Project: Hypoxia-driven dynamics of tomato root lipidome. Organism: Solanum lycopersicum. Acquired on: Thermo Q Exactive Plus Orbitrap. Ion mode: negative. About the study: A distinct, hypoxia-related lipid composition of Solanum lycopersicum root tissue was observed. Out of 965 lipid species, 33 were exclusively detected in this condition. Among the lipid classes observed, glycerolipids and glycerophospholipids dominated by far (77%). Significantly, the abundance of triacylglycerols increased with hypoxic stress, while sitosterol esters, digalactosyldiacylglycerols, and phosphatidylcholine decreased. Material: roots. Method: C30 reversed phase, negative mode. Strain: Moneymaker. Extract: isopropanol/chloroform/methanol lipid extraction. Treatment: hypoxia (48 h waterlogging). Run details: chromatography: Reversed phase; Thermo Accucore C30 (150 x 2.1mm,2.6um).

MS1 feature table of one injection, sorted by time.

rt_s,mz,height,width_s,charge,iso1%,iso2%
1573,927.730,2.2e5,9,1,60,22
1573,335.856,1.2e5,29,-,-,-
1573,158.990,9.5e4,10,-,-,-
1574,112.980,2.1e5,13,-,-,-
1574,112.981,1.8e5,7,-,-,-
1574,901.714,8.0e4,5,-,-,-
1575,669.619,7.1e5,9,1,55,11
1575,113.023,2.4e5,8,-,-,-
1575,182.988,1.1e5,245,-,-,-
1579,915.730,3.1e5,7,1,64,20
1579,112.945,2.1e5,10,-,-,-
1579,112.987,1.7e5,30,-,-,-
1579,150.888,1.0e5,26,-,-,-
1581,239.059,1.2e5,6,-,-,-
1582,113.988,6.6e5,45,-,-,-
1582,113.925,4.2e5,17,-,-,-
1582,112.946,1.4e5,12,-,-,-
1583,112.980,2.0e5,17,-,-,-
1583,334.855,1.7e5,30,-,-,-
1583,333.856,1.6e5,29,-,-,-
1584,142.928,3.4e5,42,-,-,-
1584,130.928,1.7e5,48,-,-,-
1584,330.857,1.5e5,31,-,-,-
1584,274.896,1.5e5,28,-,-,-
1584,338.858,1.3e5,27,-,-,-
1584,101.923,8.8e4,23,-,-,-
1585,317.006,9.5e4,52,-,-,-
1589,927.730,1.9e5,6,1,70,26
1590,280.898,6.2e5,14,-,-,-
1590,261.914,2.6e5,75,1,5,-
1590,162.892,1.1e5,12,-,-,-
1591,799.698,1.9e5,7,1,62,19
1591,146.965,1.3e5,13,-,-,-
1591,190.859,1.2e5,13,-,-,-
1592,154.973,1.7e5,11,-,-,-
1592,218.877,1.6e5,15,-,-,-
1592,221.878,1.6e5,16,-,-,-
1592,224.880,1.5e5,17,-,-,-
1592,163.839,1.5e5,9,-,-,-
1592,165.836,1.1e5,10,-,-,-
